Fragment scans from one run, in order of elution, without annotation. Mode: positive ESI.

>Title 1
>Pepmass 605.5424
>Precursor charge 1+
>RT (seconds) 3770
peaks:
265.2347	100
267.1598	32
321.3839	28
531.6724	22
247.2277	18
549.3336	15
587.7177	15
341.3131	11
263.2833	7
576.0162	7
135.1648	5
495.6633	4
493.6768	4
367.3927	3
544.3441	3
219.1851	3
308.3451	3
513.7004	3
549.9351	3
322.3030	3
480.3447	3
137.1522	3
319.2676	2
159.1822	2
592.4254	2
532.4807	2
245.1713	2
303.3725	2
$$$$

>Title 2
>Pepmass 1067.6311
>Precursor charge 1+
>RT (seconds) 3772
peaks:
899.4435	100
955.5062	94
843.3826	77
390.0290	28
1011.5707	14
787.3188	12
330.9560	6
391.0349	5
391.7686	3
553.9503	3
759.7530	3
228.0171	3
756.9450	3
245.1930	3
207.2000	2
209.7936	2
119.9070	2
142.0368	2
622.3993	2
378.9927	2
872.2729	2
$$$$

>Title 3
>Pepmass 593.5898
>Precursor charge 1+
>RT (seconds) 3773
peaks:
310.3064	100
327.3327	31
309.3228	23
$$$$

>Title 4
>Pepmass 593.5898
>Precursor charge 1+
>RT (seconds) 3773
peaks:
309.2853	100
327.3077	41
310.3165	31
575.7402	13
576.6757	7
328.3444	7
544.4307	3
337.2669	2
285.0823	2
352.3351	1
281.1648	1
$$$$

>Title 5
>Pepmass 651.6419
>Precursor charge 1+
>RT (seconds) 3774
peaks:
633.6593	100
593.5948	40
621.7153	17
341.3229	3
631.7149	3
265.1775	2
386.4413	2
264.1967	2
266.2084	2
591.5920	2
385.4045	2
619.6818	2
429.3828	2
284.1389	1
298.1778	1
427.2011	1
171.0630	1
$$$$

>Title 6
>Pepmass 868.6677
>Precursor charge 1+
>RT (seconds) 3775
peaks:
184.0594	100
851.2559	13
780.9210	9
848.5339	9
809.8177	9
504.2808	8
727.9147	8
823.3153	8
850.1129	7
464.3946	7
490.5091	6
840.0579	6
810.7875	5
683.8262	5
476.6938	4
184.9109	4
541.4960	4
748.4672	4
612.5557	4
586.5323	3
506.4340	3
745.6583	3
251.3089	3
503.2734	3
482.4637	2
469.9032	2
587.5288	2
742.7865	2
$$$$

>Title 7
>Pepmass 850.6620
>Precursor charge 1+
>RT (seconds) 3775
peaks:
850.6630	100
184.0708	81
124.9982	2
$$$$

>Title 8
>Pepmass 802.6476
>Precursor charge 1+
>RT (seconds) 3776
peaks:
184.0607	100
185.0823	19
186.0681	16
661.6638	6
702.7632	4
510.4689	3
512.6757	3
785.6804	2
619.7123	2
784.8496	2
362.2250	2
678.7574	2
299.2729	2
659.4956	2
482.3617	1
484.3716	1
$$$$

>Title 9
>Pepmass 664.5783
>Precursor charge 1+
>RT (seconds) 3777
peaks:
647.6576	100
341.3385	75
608.4517	73
629.6216	55
363.3079	21
289.2878	15
552.4788	10
646.8375	10
607.4380	9
271.2239	7
339.2504	3
609.1546	3
551.4238	2
309.3503	2
630.3016	2
365.3563	1
359.3246	1
$$$$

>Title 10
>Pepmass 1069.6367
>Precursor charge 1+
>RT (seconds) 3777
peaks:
957.5117	100
901.4512	90
845.3883	88
844.3849	51
900.4415	42
956.5046	21
789.3201	18
1013.5707	16
390.0286	12
788.3135	12
1064.6353	7
714.1911	6
1004.2224	6
835.8375	6
904.4590	6
644.9478	6
399.9943	6
187.8581	5
1056.5367	5
848.3112	5
121.0121	5
256.0282	5
$$$$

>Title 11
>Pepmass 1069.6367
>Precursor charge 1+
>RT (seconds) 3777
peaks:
1013.5975	100
957.5907	16
1012.6298	12
956.6112	4
1014.4398	4
$$$$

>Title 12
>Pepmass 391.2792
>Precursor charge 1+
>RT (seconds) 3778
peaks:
294.3266	100
149.0320	42
373.4311	27
279.2167	26
317.3670	11
118.9648	8
195.1164	7
113.1306	7
295.3000	7
189.1650	6
166.9973	6
299.2704	6
364.2801	5
259.7369	5
278.3305	5
199.2110	5
303.1010	4
94.9560	4
71.0987	4
209.1730	4
140.0276	4
374.1663	4
125.0481	3
166.0146	3
289.2588	3
169.0971	3
123.0950	3
261.1867	3
$$$$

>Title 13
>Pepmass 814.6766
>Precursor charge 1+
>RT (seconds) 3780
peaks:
634.7460	100
652.7671	65
633.7084	62
632.6257	53
650.6950	41
184.0383	29
651.6687	26
755.4399	11
622.7004	9
691.5637	7
649.7171	6
556.4658	6
265.2510	6
635.6941	6
690.8201	6
376.4156	6
367.3376	5
796.7695	5
636.8107	4
797.4270	4
447.2720	4
185.1212	4
522.3741	4
778.3730	4
631.4697	3
749.6404	3
785.0479	2
672.2843	2
$$$$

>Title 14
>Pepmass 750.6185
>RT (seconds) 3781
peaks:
184.0753	100
185.0211	48
374.0475	10
626.7296	10
694.2888	9
734.0438	9
627.7356	6
299.2390	5
713.6442	5
150.1773	4
431.1125	4
539.7711	4
510.5663	3
705.8698	3
227.0916	3
556.2310	3
313.2686	3
605.3645	3
625.5432	3
371.3384	3
663.7665	3
491.3395	2
707.5004	2
730.5448	2
164.0360	2
497.1346	2
439.7107	2
401.9258	2
$$$$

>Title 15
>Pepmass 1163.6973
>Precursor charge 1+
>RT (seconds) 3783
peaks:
677.7596	100
1146.2039	93
1001.8126	80
659.7357	65
658.5978	63
1020.9285	44
1154.8903	37
740.3832	33
1145.0690	31
676.7227	28
862.9603	27
561.3787	27
866.8867	25
1101.6255	23
1072.0508	22
352.1889	21
948.6158	21
661.9537	20
1138.7980	20
595.4931	20
1134.1396	18
1045.7300	18
549.2902	18
558.2417	15
766.5205	14
1005.5260	13
915.8530	12
1082.3259	12
$$$$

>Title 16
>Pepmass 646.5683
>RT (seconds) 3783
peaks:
264.2648	100
252.2652	24
282.2749	22
262.2495	17
628.5942	12
278.2794	8
280.2607	6
109.1002	4
95.0834	4
226.8598	4
151.1449	3
613.6876	3
368.3778	3
95.9574	3
393.8424	3
462.9528	3
286.1477	3
290.2702	3
378.4402	3
270.7761	3
456.2514	3
$$$$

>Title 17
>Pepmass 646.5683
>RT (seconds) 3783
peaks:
628.6596	100
629.4674	17
616.7398	16
424.4043	4
500.9852	4
288.3490	3
313.1454	2
428.1600	2
265.1988	2
394.3305	2
191.1679	2
397.2686	2
610.5017	2
245.2977	2
362.3116	2
303.2709	2
492.3882	2
149.1556	1
545.8992	1
272.2874	1
546.9377	1
248.2710	1
402.3774	1
356.3575	1
619.6979	1
254.2254	1
349.3906	1
337.1825	1
$$$$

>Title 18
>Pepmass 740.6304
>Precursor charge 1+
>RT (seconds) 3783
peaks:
467.3667	100
551.4952	41
109.0998	29
155.1046	16
294.3116	16
266.2806	11
239.2336	11
95.0844	10
146.9798	4
123.1153	4
173.1146	4
97.1000	3
119.0841	3
184.0707	3
313.2692	2
137.1307	2
681.4725	2
137.0942	2
453.3508	2
221.2233	2
439.3355	2
535.5012	2
565.5133	1
229.1399	1
348.3575	1
495.3976	1
151.1457	1
125.1309	1
$$$$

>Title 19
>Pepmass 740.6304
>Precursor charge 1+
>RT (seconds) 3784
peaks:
681.7059	100
592.3501	39
266.1846	38
682.6786	37
723.6650	31
738.9646	28
680.4126	21
594.8707	16
712.7953	15
662.4863	13
593.6964	12
457.0369	11
570.7382	9
466.3119	8
614.7865	8
615.5258	8
459.3225	5
386.0344	5
$$$$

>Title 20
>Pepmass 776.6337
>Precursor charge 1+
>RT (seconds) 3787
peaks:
184.0126	100
185.0095	27
185.9918	11
652.6034	6
591.6379	4
733.4821	1
635.5895	1
511.4768	1
392.4269	1
$$$$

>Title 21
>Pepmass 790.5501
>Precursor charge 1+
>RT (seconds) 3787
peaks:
734.3312	100
184.0324	52
666.7623	49
605.6461	39
348.3164	35
322.2823	34
772.8363	25
607.5900	14
448.4602	14
692.8330	12
489.5438	10
520.6822	10
294.2861	10
775.3561	10
610.5410	9
644.9951	9
503.4925	8
735.3124	8
528.5234	7
309.7973	6
763.1265	5
507.5194	4
476.5127	3
622.6432	3
343.4114	3
678.3373	3
621.5441	2
497.2703	2
$$$$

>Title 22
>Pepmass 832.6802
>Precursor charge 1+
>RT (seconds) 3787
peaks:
789.5861	100
184.0857	68
773.9535	59
745.6124	56
815.1523	56
647.7056	49
772.6329	45
709.7656	42
774.6740	37
601.8706	36
536.5753	36
691.7966	32
808.2479	29
522.5344	29
796.6476	29
768.0377	28
748.9211	24
815.9147	24
651.1989	20
649.4293	19
355.0375	16
338.4094	15
608.6949	13
625.6285	11
462.4043	9
443.3235	9
253.0231	9
688.8936	7
$$$$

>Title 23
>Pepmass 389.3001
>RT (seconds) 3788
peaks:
389.3002	100
95.0844	59
93.0688	49
121.0997	47
91.0532	38
119.0841	37
105.0686	36
107.0842	36
133.0995	26
109.0999	26
135.1151	25
147.1149	18
131.0840	18
145.0992	14
117.0685	12
161.1304	11
329.9561	11
149.1304	11
123.1153	9
315.2644	9
297.2540	9
175.1456	8
203.1768	8
171.1146	7
159.1148	7
185.1299	7
163.1462	6
97.1000	5
$$$$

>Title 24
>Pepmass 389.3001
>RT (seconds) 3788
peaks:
297.2486	100
315.2719	68
159.0717	44
203.1627	43
171.0800	39
175.1640	38
177.1353	37
135.0692	33
149.1047	32
371.4598	30
163.0544	28
121.0899	28
173.1466	28
201.1355	27
217.1602	26
133.1260	25
199.0669	25
292.3176	24
109.0996	24
305.2179	23
91.0675	23
131.0869	22
157.1286	22
95.0808	22
215.0272	22
185.2022	21
119.0346	20
116.9800	19
$$$$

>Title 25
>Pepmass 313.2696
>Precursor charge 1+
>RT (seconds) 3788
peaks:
313.2695	100
257.2440	14
95.0844	12
109.0998	9
123.1153	5
239.2336	5
97.1000	4
103.0741	2
137.1306	2
111.1154	1
221.2233	1
117.0895	1
151.1462	1
165.1615	1
131.1050	1
125.1308	1
187.1667	1
$$$$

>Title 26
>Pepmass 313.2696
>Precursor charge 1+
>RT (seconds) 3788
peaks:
257.1924	100
239.1732	69
95.1326	15
109.1137	13
221.2250	13
123.1449	12
81.0765	11
137.1147	9
125.0765	6
111.1241	5
151.1929	5
139.1527	4
165.1459	4
117.0743	2
295.2995	2
187.1367	2
201.0514	2
237.2652	2
285.2569	1
103.1196	1
$$$$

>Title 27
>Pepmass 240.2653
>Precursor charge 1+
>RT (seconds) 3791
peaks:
240.2649	100
97.1057	61
222.1585	21
111.1216	19
134.1318	15
180.1205	9
223.2687	9
181.1639	8
125.1390	6
155.1329	5
178.2132	5
198.1778	5
195.1573	5
99.1164	4
141.1812	3
77.9526	3
194.2257	3
151.0903	2
137.0044	2
95.0555	2
156.0380	2
206.0307	2
$$$$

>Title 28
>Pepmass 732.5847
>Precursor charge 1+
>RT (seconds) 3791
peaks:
676.2609	100
677.2589	15
675.1094	7
184.0632	4
392.4771	3
669.8896	3
619.3821	2
697.3700	2
688.7882	2
419.3748	1
634.4342	1
346.2552	1
476.4688	1
591.5182	1
504.0530	1
420.5005	1
678.4685	1
$$$$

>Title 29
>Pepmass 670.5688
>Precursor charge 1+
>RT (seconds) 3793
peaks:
652.6543	100
653.4455	13
386.3001	11
312.3471	11
329.2653	10
634.5695	9
610.5212	8
612.5344	6
268.1859	5
313.2679	5
385.2325	5
254.2083	4
330.1974	4
364.4015	4
663.6296	4
341.3121	4
583.2548	3
439.4500	3
170.1396	3
285.2783	3
572.6041	3
502.2818	3
$$$$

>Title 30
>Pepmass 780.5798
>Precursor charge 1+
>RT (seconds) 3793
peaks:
164.0061	100
737.5349	83
120.9645	63
617.5777	29
639.5599	28
307.2953	26
469.2625	21
279.2645	17
145.9958	14
497.2931	12
135.1150	11
95.0844	11
121.0996	11
780.5757	10
109.0998	9
414.2689	8
97.0636	8
97.1000	8
657.5694	6
184.0709	6
146.9797	5
149.1304	5
389.2996	5
123.1153	5
445.2626	5
176.9899	5
107.0843	5
293.2795	5
$$$$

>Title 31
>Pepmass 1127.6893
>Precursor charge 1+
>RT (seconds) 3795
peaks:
1109.8643	100
1097.6312	65
506.5876	40
498.5495	38
1038.7893	37
1084.7262	35
1067.9557	32
761.0425	27
1119.4146	26
873.9012	25
837.5981	25
896.7773	24
788.7017	23
877.6954	22
776.6167	22
475.3483	21
760.4023	21
1091.4487	20
523.4198	20
844.8522	20
450.2551	19
595.5140	19
453.2072	19
655.6345	19
330.9804	18
330.2503	18
1096.6866	18
522.3739	17
$$$$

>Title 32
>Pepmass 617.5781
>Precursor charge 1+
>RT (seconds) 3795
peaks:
95.0844	100
307.2951	76
109.0998	59
121.0995	55
279.2643	52
97.1000	50
135.1149	46
123.1152	30
107.0842	30
93.0687	30
97.0636	28
149.1302	24
111.1154	18
137.1308	14
262.2495	14
250.2487	13
599.5639	12
263.2520	9
251.2525	7
163.1461	7
139.1098	7
293.2780	6
119.0841	6
264.2642	6
265.2677	6
277.2488	5
151.1454	5
125.0942	4
$$$$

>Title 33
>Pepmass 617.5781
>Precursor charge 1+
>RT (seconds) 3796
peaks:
599.6651	100
307.3070	83
279.3208	47
335.3703	11
361.3015	8
293.2417	8
581.6405	7
341.3075	6
261.3107	6
263.2404	5
135.0935	5
600.6006	5
333.3789	4
273.3216	4
321.3567	4
259.2381	3
275.2570	3
543.5975	3
149.0933	3
483.5391	3
561.5499	3
311.3188	3
339.4084	3
219.2644	3
277.2509	2
587.6959	2
262.2815	2
287.2885	2
$$$$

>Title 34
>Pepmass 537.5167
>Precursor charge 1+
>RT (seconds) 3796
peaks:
537.5168	100
95.0844	44
109.0997	34
239.2331	33
297.2747	26
97.1000	22
123.1153	21
257.2433	15
99.1156	14
282.2749	13
137.1306	12
113.1311	11
111.1154	11
221.2235	7
299.3033	6
127.1466	5
151.1463	5
125.1301	4
281.0452	4
165.1616	4
263.2710	3
225.2529	3
149.0439	2
130.9742	2
179.1786	2
148.8409	2
256.1804	2
300.0573	2
$$$$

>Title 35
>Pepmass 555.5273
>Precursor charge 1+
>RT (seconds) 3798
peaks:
387.4540	100
353.3796	75
289.3549	66
286.0632	52
498.3685	49
347.4110	42
540.1353	39
412.8756	38
538.2589	30
536.0398	24
246.2895	24
239.8395	18
309.3339	17
334.8973	13
379.2926	13
291.1390	11
416.4753	9
$$$$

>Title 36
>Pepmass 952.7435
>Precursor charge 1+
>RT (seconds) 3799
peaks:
903.2720	100
894.7300	72
952.7432	66
892.5465	32
893.5920	30
467.4489	24
643.9557	22
935.0701	20
707.6104	19
383.3154	19
934.3632	18
490.4746	17
607.3119	13
752.5398	13
767.4902	11
236.9692	10
734.5630	10
546.6146	9
392.2962	9
311.2109	9
605.4114	9
381.2985	8
545.8074	7
829.6796	7
464.3592	7
750.6091	7
736.2037	6
547.5709	6
$$$$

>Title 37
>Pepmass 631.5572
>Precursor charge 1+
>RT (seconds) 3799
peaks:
315.2641	100
203.1766	32
631.5522	30
389.3000	26
217.1922	26
297.2539	25
121.0997	12
333.2743	10
133.0995	9
391.3157	8
135.1151	8
189.1612	7
95.0844	7
119.0841	7
231.2077	7
539.5112	7
109.0999	6
264.2651	6
287.2694	6
205.1920	5
147.1149	5
191.1770	4
131.0840	4
175.1457	4
145.0993	4
185.1299	4
215.1762	4
161.1303	4
$$$$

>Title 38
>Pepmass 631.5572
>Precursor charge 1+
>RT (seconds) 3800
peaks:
391.3402	100
613.6290	74
315.2565	57
389.3542	41
297.2544	17
539.5434	10
203.1473	10
264.3208	9
217.1819	8
265.2468	6
371.3008	6
341.3303	5
333.3445	4
293.2693	4
299.2726	4
231.2543	3
547.4670	3
557.7003	3
342.2921	3
407.4210	3
317.3913	3
373.2945	2
612.6956	2
287.3247	2
343.3895	2
345.3219	2
392.0992	2
189.1551	2
$$$$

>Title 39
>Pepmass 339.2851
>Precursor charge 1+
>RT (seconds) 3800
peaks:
339.2847	100
95.0844	14
121.0996	13
135.1150	12
97.1000	11
109.0998	10
149.1303	7
265.2490	7
111.1154	5
247.2385	5
107.0841	4
123.1152	4
163.1461	3
93.0688	3
139.1099	3
125.0945	2
153.1250	2
111.0791	2
97.0637	2
151.1460	2
137.1307	2
177.1613	2
165.1613	1
167.1406	1
191.1763	1
125.1309	1
99.0791	1
115.0740	1
$$$$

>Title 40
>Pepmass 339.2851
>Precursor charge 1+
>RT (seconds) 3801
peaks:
265.2463	100
247.2771	67
135.0506	22
95.0895	18
121.0319	15
149.1305	12
81.0543	11
93.0461	9
321.3657	9
109.0952	9
123.1362	9
151.1620	9
165.1577	8
107.0155	8
111.0966	8
163.1144	8
191.2213	7
205.1985	7
139.1012	6
177.1661	5
97.0962	5
125.0857	4
283.3054	4
167.1716	4
248.2505	3
223.2330	3
195.1965	2
169.2067	2
$$$$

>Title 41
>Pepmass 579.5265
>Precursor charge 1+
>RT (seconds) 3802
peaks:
579.5251	100
95.0844	40
109.0998	28
123.1153	17
97.1000	16
239.2334	13
111.1154	8
137.1306	8
267.2645	7
151.1461	4
125.1308	3
221.2235	2
249.2548	2
165.1615	2
179.1770	1
99.0793	1
313.2689	1
193.1923	1
99.1159	1
139.1463	1
135.1150	1
$$$$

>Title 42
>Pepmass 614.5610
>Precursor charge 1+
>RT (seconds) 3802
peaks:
264.2649	100
577.5077	7
133.0842	7
95.0845	6
361.9975	6
222.2013	6
433.9716	5
461.7024	5
404.0959	5
455.8651	5
544.7271	5
99.0637	5
184.2131	5
188.9150	4
188.9252	4
$$$$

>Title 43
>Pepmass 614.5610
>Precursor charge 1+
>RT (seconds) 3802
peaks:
264.2069	100
298.3112	41
282.3073	31
281.2974	26
597.6151	25
374.3349	18
371.3528	16
300.3514	15
415.3714	14
579.6287	12
263.2384	9
213.1015	8
502.4604	6
538.7248	6
327.3530	6
241.1497	6
486.9842	6
312.3902	6
359.1466	5
297.1275	5
334.3829	5
596.7021	5
299.3157	4
355.3712	4
113.0278	4
555.3735	4
225.1918	4
208.1681	4
$$$$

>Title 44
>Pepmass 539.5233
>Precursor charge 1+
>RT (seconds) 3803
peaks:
333.3519	100
329.1382	88
397.1748	81
283.1432	73
407.2372	72
523.3359	72
521.5732	70
497.7023	64
484.1307	62
173.1975	54
171.0881	46
435.1843	34
302.1029	33
357.3283	31
142.1151	28
505.7936	25
507.3152	23
285.2145	21
429.1186	19
419.3932	12
455.4801	11
$$$$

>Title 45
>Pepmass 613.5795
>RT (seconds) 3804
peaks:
297.3195	100
371.3345	83
263.2324	39
577.8362	37
283.2585	28
557.6874	28
281.2880	26
227.1603	26
239.2409	25
264.3022	24
517.5135	23
314.9906	23
231.1723	20
595.8548	20
307.2002	17
599.4332	16
407.3431	16
215.1684	15
568.1625	14
275.7112	13
543.4689	11
280.0822	9
356.0449	8
274.2399	8
234.2011	7
389.2301	7
309.2716	7
373.3839	6
$$$$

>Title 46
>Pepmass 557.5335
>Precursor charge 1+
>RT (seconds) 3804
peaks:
539.8777	100
545.1213	43
431.3961	36
511.8118	19
309.9983	19
346.7595	17
190.8788	13
298.0913	10
462.9435	9
$$$$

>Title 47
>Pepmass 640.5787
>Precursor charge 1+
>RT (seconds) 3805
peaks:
264.2647	100
283.2595	72
640.5746	61
292.2966	53
395.0912	52
622.6036	47
311.2911	39
97.0996	19
313.2740	17
98.0103	12
522.4901	11
581.3050	11
161.0602	11
585.2433	11
202.2384	11
429.1482	10
96.9338	10
173.0553	10
$$$$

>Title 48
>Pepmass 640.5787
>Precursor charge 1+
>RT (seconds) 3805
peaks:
605.5864	100
623.5784	94
367.3092	90
313.2570	82
622.6624	44
264.2754	21
283.2762	11
341.3087	10
292.2215	9
339.2035	9
311.3226	6
604.7910	3
388.3268	3
284.2016	2
312.2192	2
387.0436	2
584.7214	2
285.2508	2
585.3463	2
529.4115	1
394.4490	1
396.4288	1
405.4273	1
555.2501	1
586.6467	1
416.4092	1
$$$$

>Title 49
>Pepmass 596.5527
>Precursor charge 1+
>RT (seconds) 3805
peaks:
554.5068	100
455.2850	95
484.4703	88
421.1713	79
335.0613	58
540.8228	56
450.3826	56
568.3921	54
485.2773	49
356.1214	35
539.1530	35
550.5996	25
194.1889	24
442.4267	17
$$$$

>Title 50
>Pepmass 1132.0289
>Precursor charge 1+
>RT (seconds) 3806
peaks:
1113.9159	100
1075.7131	92
1114.8477	45
499.4059	42
431.3319	36
1057.9791	33
1085.9059	29
1085.1306	28
685.8584	27
1108.9622	24
793.7219	22
712.6157	22
514.5945	21
448.0710	19
661.9075	17
833.8430	16
1033.8312	16
565.3866	16
803.7963	14
733.5032	14
834.5789	14
1089.7164	13
977.6935	13
1000.6312	12
974.7043	12
540.3120	11
538.6141	11
1088.0280	11
$$$$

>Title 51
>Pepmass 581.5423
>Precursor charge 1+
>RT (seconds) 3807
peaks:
97.1001	100
95.0844	93
581.5345	65
109.0999	61
313.2700	54
111.1155	50
239.2335	45
123.1154	37
96.0879	19
137.1308	18
125.1309	16
110.1032	15
257.2447	12
124.1183	11
240.2377	10
151.1463	8
98.1032	8
525.0939	8
267.2658	7
268.2677	7
221.2230	6
487.1208	5
138.1340	5
451.0838	4
505.1206	4
139.1448	4
297.2726	3
250.2597	3
$$$$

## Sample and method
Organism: Homo sapiens
Acquired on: LTQ Orbitrap Velos
Preparation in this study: MPLEx chloroform/methanol extraction of cell monolayers; lipid (organic) phase analysed by LC-MS/MS on an LTQ Orbitrap Velos, positive mode, C18 (HSST3) column.
Extract: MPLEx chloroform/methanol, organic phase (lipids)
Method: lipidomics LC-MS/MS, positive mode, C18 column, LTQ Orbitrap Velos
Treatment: mock infection
Material: cultured lung cells, lipid extract
Time: 48 h
Strain: Calu-3
Study: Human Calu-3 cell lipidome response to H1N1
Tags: omics, lipidomics, H7N9
